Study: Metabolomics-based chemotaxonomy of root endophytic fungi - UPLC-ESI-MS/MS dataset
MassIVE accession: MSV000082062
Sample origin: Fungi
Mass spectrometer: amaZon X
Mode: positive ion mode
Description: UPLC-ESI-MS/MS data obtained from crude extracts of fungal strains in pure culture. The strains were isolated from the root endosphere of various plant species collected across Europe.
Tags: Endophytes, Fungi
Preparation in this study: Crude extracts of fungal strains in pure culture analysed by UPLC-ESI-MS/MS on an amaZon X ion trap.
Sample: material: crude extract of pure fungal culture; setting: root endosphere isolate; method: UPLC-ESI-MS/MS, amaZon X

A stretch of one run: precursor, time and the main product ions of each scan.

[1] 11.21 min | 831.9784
404.1730: 9 / 417.1519: 17 / 419.2061: 100 / 420.2250: 37 / 435.1533: 95 / 436.2065: 33 / 437.1376: 7 / 445.1631: 7 / 509.1769: 26 / 510.1876: 14 / 580.1609: 7 / 585.2524: 7 / 718.2318: 8 / 785.2040: 7 / 793.3290: 8 / 795.5030: 6 / 811.3311: 16 / 811.7893: 10 / 812.1707: 9 / 812.6241: 7 / 813.5140: 9 / 829.4590: 9

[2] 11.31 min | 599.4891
177.0543: 10 / 293.2115: 7 / 298.1747: 100 / 299.1999: 15 / 301.1403: 7 / 327.1906: 7 / 328.1155: 6 / 354.1743: 9 / 407.1599: 13 / 409.1024: 7 / 415.3032: 6 / 473.3978: 13 / 485.2038: 8 / 487.2068: 8 / 495.3927: 6 / 518.3564: 6 / 539.2915: 7 / 555.2582: 26 / 580.2136: 8 / 581.2457: 18 / 583.1430: 15 / 583.3710: 21

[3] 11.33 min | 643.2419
301.1267: 12 / 347.2216: 10 / 357.0722: 13 / 364.2106: 14 / 381.1934: 10 / 382.2047: 45 / 395.1751: 10 / 419.1957: 13 / 459.2131: 14 / 517.3158: 31 / 556.2751: 18 / 561.3702: 100 / 562.3868: 33 / 581.2653: 14 / 583.3213: 20 / 599.1958: 23 / 623.3047: 36 / 624.2836: 29 / 625.3377: 27 / 626.2041: 11 / 627.3837: 17 / 641.3753: 16

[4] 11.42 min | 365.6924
185.1421: 60 / 187.1419: 35 / 193.0726: 37 / 199.1350: 21 / 223.1832: 21 / 225.1494: 21 / 227.1551: 33 / 251.1137: 27 / 253.1748: 19 / 265.1375: 43 / 266.1793: 55 / 267.2090: 41 / 277.1276: 18 / 303.1487: 17 / 305.2166: 73 / 319.1915: 82 / 320.1706: 26 / 321.2121: 39 / 346.2090: 18 / 347.1976: 100 / 348.2123: 17 / 349.1476: 34

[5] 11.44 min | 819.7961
285.0753: 100 / 285.9675: 12 / 286.1433: 13 / 287.1498: 20 / 317.0935: 14 / 362.1127: 17 / 379.1673: 19 / 392.1162: 29 / 393.0820: 13 / 419.1890: 31 / 419.9896: 14 / 423.1345: 20 / 435.1558: 18 / 436.0258: 16 / 436.2829: 22 / 437.1182: 95 / 438.1381: 36 / 439.2643: 18 / 668.2328: 21 / 709.3032: 12 / 802.4230: 22 / 810.9906: 13

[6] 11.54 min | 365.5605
185.1399: 22 / 187.1119: 24 / 193.1084: 37 / 199.0681: 27 / 225.1302: 34 / 226.0959: 25 / 227.1380: 22 / 249.0418: 21 / 251.1622: 31 / 265.1555: 39 / 266.1712: 90 / 267.1622: 26 / 295.1375: 26 / 305.2032: 69 / 306.1792: 27 / 319.1889: 82 / 320.1627: 23 / 329.2130: 19 / 346.2073: 30 / 347.1966: 100 / 348.2151: 22 / 349.1835: 43

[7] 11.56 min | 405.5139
183.0842: 9 / 197.1019: 6 / 198.1346: 7 / 211.0102: 43 / 212.0917: 31 / 213.0122: 6 / 238.9803: 12 / 253.1398: 100 / 254.1587: 30 / 254.9636: 10 / 265.0172: 6 / 268.0836: 9 / 348.0891: 7 / 349.2727: 7 / 361.1642: 15 / 362.2360: 6 / 368.2095: 7 / 377.1382: 11 / 378.3347: 7 / 386.9420: 8 / 387.1920: 16 / 389.2598: 10

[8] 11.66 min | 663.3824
218.1138: 15 / 235.9923: 2 / 336.1459: 68 / 337.0948: 13 / 338.0968: 4 / 354.0740: 7 / 355.2043: 3 / 397.1472: 2 / 449.2737: 32 / 450.2187: 4 / 467.4016: 2 / 468.3059: 3 / 481.1769: 8 / 543.3098: 7 / 544.3896: 2 / 549.2318: 100 / 550.2808: 25 / 551.2242: 6 / 552.5280: 2 / 607.3549: 2 / 643.3683: 3 / 661.3357: 2

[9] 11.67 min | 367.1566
157.0928: 23 / 187.1048: 19 / 225.1068: 12 / 227.1675: 100 / 228.1553: 36 / 229.1650: 37 / 230.1649: 11 / 239.0861: 16 / 251.1462: 17 / 253.1792: 25 / 265.0840: 11 / 267.1639: 10 / 283.0817: 13 / 305.1428: 18 / 307.2319: 28 / 311.1226: 9 / 319.2819: 9 / 321.2040: 63 / 322.2573: 16 / 339.2271: 9 / 347.2951: 14 / 349.1635: 26

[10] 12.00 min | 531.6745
239.0838: 16 / 297.1985: 2 / 299.1467: 23 / 331.3607: 5 / 349.0353: 100 / 349.2831: 11 / 350.1159: 28 / 399.2396: 11 / 469.4172: 2 / 489.1149: 12 / 513.1765: 14 / 513.3713: 14 / 515.4012: 38

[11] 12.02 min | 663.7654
336.0708: 21 / 339.3171: 31 / 347.3492: 30 / 361.0616: 22 / 374.0537: 30 / 420.2268: 27 / 436.0767: 23 / 495.2574: 27 / 531.3963: 25 / 543.4016: 93 / 544.2948: 28 / 545.0247: 29 / 551.3911: 66 / 552.2413: 30 / 568.5854: 21 / 579.3276: 21 / 580.0532: 26 / 607.2844: 100 / 616.0885: 25 / 619.4181: 31 / 628.3655: 22 / 650.3345: 31

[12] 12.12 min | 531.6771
281.1902: 32 / 295.2119: 14 / 317.0845: 13 / 323.1859: 100 / 324.2155: 22 / 349.0554: 23 / 359.1258: 18 / 373.2133: 13 / 414.1469: 16 / 417.1783: 17 / 420.0961: 20 / 430.3757: 15 / 443.3929: 13 / 445.0743: 15 / 485.8348: 13 / 486.8720: 21 / 487.2525: 17 / 488.1488: 14 / 495.2786: 18 / 512.2584: 64 / 513.3082: 38 / 514.1584: 25

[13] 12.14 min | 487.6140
185.1154: 35 / 214.9301: 71 / 285.2717: 34 / 299.0219: 34 / 316.1157: 38 / 335.1156: 45 / 338.3660: 78 / 339.1780: 46 / 344.3348: 34 / 349.2405: 39 / 359.9280: 67 / 386.8969: 40 / 407.3350: 35 / 418.1484: 37 / 425.2480: 63 / 428.1468: 34 / 443.2218: 57 / 444.1785: 36 / 447.1266: 68 / 463.5041: 52 / 469.2734: 82 / 471.3584: 100

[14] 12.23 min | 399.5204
147.0307: 26 / 175.1068: 20 / 217.1265: 24 / 227.0453: 19 / 243.1348: 19 / 271.1867: 23 / 273.0942: 24 / 296.2487: 28 / 303.2071: 23 / 311.3607: 21 / 315.2966: 21 / 318.0218: 18 / 339.1969: 28 / 352.1262: 39 / 353.1206: 19 / 355.0809: 19 / 362.1823: 32 / 363.1294: 19 / 367.1732: 35 / 379.3826: 28 / 380.1217: 54 / 381.2093: 100

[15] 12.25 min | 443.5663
186.1668: 100 / 187.1894: 11 / 282.2708: 6 / 283.2510: 7 / 300.2827: 23 / 301.2219: 7 / 317.2047: 7 / 331.9955: 6 / 383.2635: 7 / 384.2819: 7 / 396.1258: 9 / 397.1736: 10 / 407.1505: 7 / 408.2403: 12 / 409.3107: 12 / 415.2688: 8 / 423.3097: 12 / 424.3907: 32 / 425.2629: 38 / 426.3434: 18 / 427.3480: 9 / 433.6880: 9

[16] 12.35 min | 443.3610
186.1867: 57 / 229.2316: 16 / 243.1246: 17 / 283.2221: 17 / 292.9936: 24 / 310.0633: 30 / 310.2129: 14 / 318.6798: 19 / 397.3459: 14 / 401.1044: 16 / 406.1909: 12 / 406.4588: 15 / 407.2555: 66 / 423.3111: 50 / 424.2831: 38 / 424.7373: 13 / 425.0589: 16 / 425.3116: 100 / 426.2703: 28 / 427.2216: 15 / 429.0971: 19 / 432.6785: 14

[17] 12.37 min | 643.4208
313.2319: 28 / 315.0579: 29 / 329.1731: 60 / 443.2095: 21 / 461.1429: 33 / 462.8270: 20 / 511.2198: 23 / 531.3539: 33 / 556.1616: 18 / 557.2141: 20 / 581.1376: 45 / 583.5564: 19 / 597.1511: 63 / 599.2689: 100 / 600.3199: 22 / 605.0771: 24 / 622.9495: 18 / 623.3110: 38 / 624.2819: 50 / 625.0498: 24 / 625.3675: 43 / 625.9576: 18

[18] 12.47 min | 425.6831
189.0393: 5 / 190.0070: 6 / 193.0662: 6 / 231.1220: 16 / 239.0891: 5 / 255.0723: 6 / 283.0465: 11 / 285.1708: 22 / 301.1224: 13 / 310.1889: 6 / 311.1746: 12 / 325.1073: 11 / 337.1766: 4 / 341.1390: 4 / 355.2623: 8 / 365.1544: 7 / 369.2005: 6 / 389.1984: 6 / 397.1107: 5 / 407.2256: 100 / 408.1745: 33 / 409.2628: 19

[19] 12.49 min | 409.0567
145.0511: 14 / 173.0802: 24 / 183.0631: 17 / 211.1180: 86 / 225.0916: 17 / 237.0108: 15 / 251.1677: 20 / 265.1288: 21 / 267.1964: 19 / 269.1549: 100 / 270.2008: 19 / 281.1123: 18 / 283.1641: 43 / 285.1237: 16 / 295.1610: 65 / 297.1620: 17 / 321.1885: 14 / 325.2009: 14 / 363.2321: 29 / 389.2003: 37 / 391.2511: 53 / 392.2685: 17

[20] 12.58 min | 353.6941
107.0526: 16 / 123.0532: 37 / 144.8336: 16 / 155.8969: 36 / 172.1154: 31 / 200.9593: 18 / 207.2097: 35 / 211.1470: 54 / 215.0211: 18 / 217.0846: 15 / 230.9619: 29 / 242.2093: 61 / 259.2404: 36 / 278.9909: 17 / 283.3034: 20 / 307.3312: 15 / 309.1788: 50 / 332.0878: 47 / 334.1478: 100 / 334.2709: 23 / 335.1263: 41 / 336.1920: 23

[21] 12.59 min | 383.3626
122.9681: 26 / 124.0329: 23 / 135.0812: 38 / 159.1823: 25 / 169.1348: 29 / 179.0298: 76 / 187.1365: 24 / 189.0204: 22 / 199.0961: 31 / 202.8994: 32 / 219.0560: 30 / 226.9983: 26 / 229.1422: 100 / 243.2306: 26 / 255.0998: 34 / 271.1209: 35 / 273.1848: 26 / 275.0916: 58 / 281.1155: 27 / 287.1395: 25 / 336.0613: 24 / 365.1426: 71

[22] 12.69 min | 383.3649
123.1196: 26 / 155.0193: 24 / 178.9924: 24 / 181.0711: 22 / 187.0977: 27 / 203.1654: 30 / 227.0642: 47 / 229.1486: 85 / 242.1047: 31 / 255.0866: 30 / 259.0916: 21 / 261.1006: 29 / 263.1114: 20 / 269.1584: 55 / 275.0764: 29 / 296.0323: 32 / 297.1021: 22 / 309.2631: 23 / 327.1681: 28 / 347.2260: 22 / 364.2664: 36 / 365.2281: 100

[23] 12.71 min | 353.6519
187.1673: 19 / 215.0294: 40 / 217.1775: 15 / 225.2406: 20 / 227.0958: 21 / 229.2638: 22 / 245.0497: 14 / 272.0534: 13 / 279.1154: 13 / 280.3343: 16 / 307.1786: 14 / 311.0684: 26 / 317.2516: 35 / 319.2084: 15 / 332.0757: 29 / 334.1119: 100 / 335.2209: 74 / 336.1768: 13 / 336.3630: 21 / 337.2001: 20 / 340.2243: 24 / 341.9594: 26

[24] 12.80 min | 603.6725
224.0564: 94 / 260.0851: 40 / 266.9281: 37 / 269.0214: 34 / 343.1467: 57 / 344.2801: 94 / 349.0840: 44 / 375.3655: 34 / 383.3636: 51 / 393.2585: 89 / 423.1780: 35 / 437.1478: 75 / 443.9933: 42 / 447.2968: 53 / 499.2408: 36 / 503.4301: 64 / 541.1157: 34 / 541.4176: 34 / 557.3945: 100 / 567.2958: 52 / 585.3007: 57 / 594.1156: 77

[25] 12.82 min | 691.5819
315.9283: 32 / 350.0535: 23 / 380.9906: 17 / 396.1781: 17 / 404.8691: 16 / 419.2855: 24 / 437.1840: 17 / 481.2887: 30 / 517.7410: 14 / 533.4188: 19 / 551.2098: 18 / 564.3197: 18 / 577.2996: 19 / 603.4402: 22 / 643.5366: 27 / 648.3951: 28 / 671.5325: 16 / 671.9803: 14 / 672.4731: 27 / 675.0548: 31 / 687.2988: 71 / 689.3519: 100

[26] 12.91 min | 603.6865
232.0193: 49 / 277.1652: 26 / 326.2731: 45 / 328.1341: 33 / 342.3488: 36 / 349.1616: 100 / 426.0532: 51 / 459.2094: 39 / 460.0219: 46 / 463.2093: 55 / 471.1784: 33 / 487.4596: 40 / 497.3038: 42 / 559.2172: 26 / 559.4900: 60 / 561.2135: 26 / 584.4836: 59 / 585.3517: 52 / 586.3101: 40 / 587.3400: 34 / 590.9594: 63 / 593.3344: 49

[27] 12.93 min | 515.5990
229.1467: 28 / 305.0788: 50 / 330.1155: 20 / 406.6866: 23 / 413.4088: 32 / 418.3036: 21 / 427.3817: 21 / 437.2107: 34 / 438.2105: 28 / 469.2894: 58 / 484.1978: 42 / 485.2094: 21 / 489.2719: 28 / 495.3613: 39 / 497.0858: 31 / 499.3602: 48 / 501.7336: 29 / 511.1452: 100 / 511.3092: 38 / 511.7970: 41 / 512.1480: 38 / 513.2345: 35

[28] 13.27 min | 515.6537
258.2095: 17 / 305.1229: 18 / 393.2093: 11 / 395.3017: 100 / 396.3346: 25 / 406.6786: 12 / 435.2870: 86 / 446.2723: 15 / 456.2093: 25 / 467.9597: 47 / 471.0844: 11 / 471.3627: 52 / 493.3554: 18 / 494.3589: 12 / 495.1101: 30 / 495.3841: 61 / 495.8088: 25 / 496.3967: 42 / 498.3031: 28 / 509.4514: 14 / 511.3104: 42 / 512.2620: 36

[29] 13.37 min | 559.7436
302.0530: 6 / 349.1138: 8 / 363.2093: 5 / 395.1469: 5 / 434.0952: 8 / 439.3171: 100 / 440.3818: 26 / 441.2322: 9 / 455.3528: 8 / 471.2583: 4 / 479.2930: 24 / 480.3206: 10 / 489.3656: 5 / 515.3524: 11 / 525.1218: 6 / 531.2736: 8 / 533.9641: 5 / 540.2786: 7 / 540.4610: 5 / 541.0354: 6 / 542.4514: 5 / 551.2499: 9

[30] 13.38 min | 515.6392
226.9907: 5 / 257.2672: 13 / 275.2869: 7 / 284.2928: 8 / 303.2131: 5 / 366.9114: 6 / 387.3053: 5 / 395.2931: 100 / 396.2573: 17 / 411.2004: 6 / 435.2697: 28 / 454.1781: 6 / 455.1563: 6 / 469.3933: 7 / 472.3166: 5 / 479.1471: 5 / 485.7729: 5 / 495.3623: 8 / 497.1379: 8 / 499.3833: 5 / 511.1784: 10 / 513.1866: 4
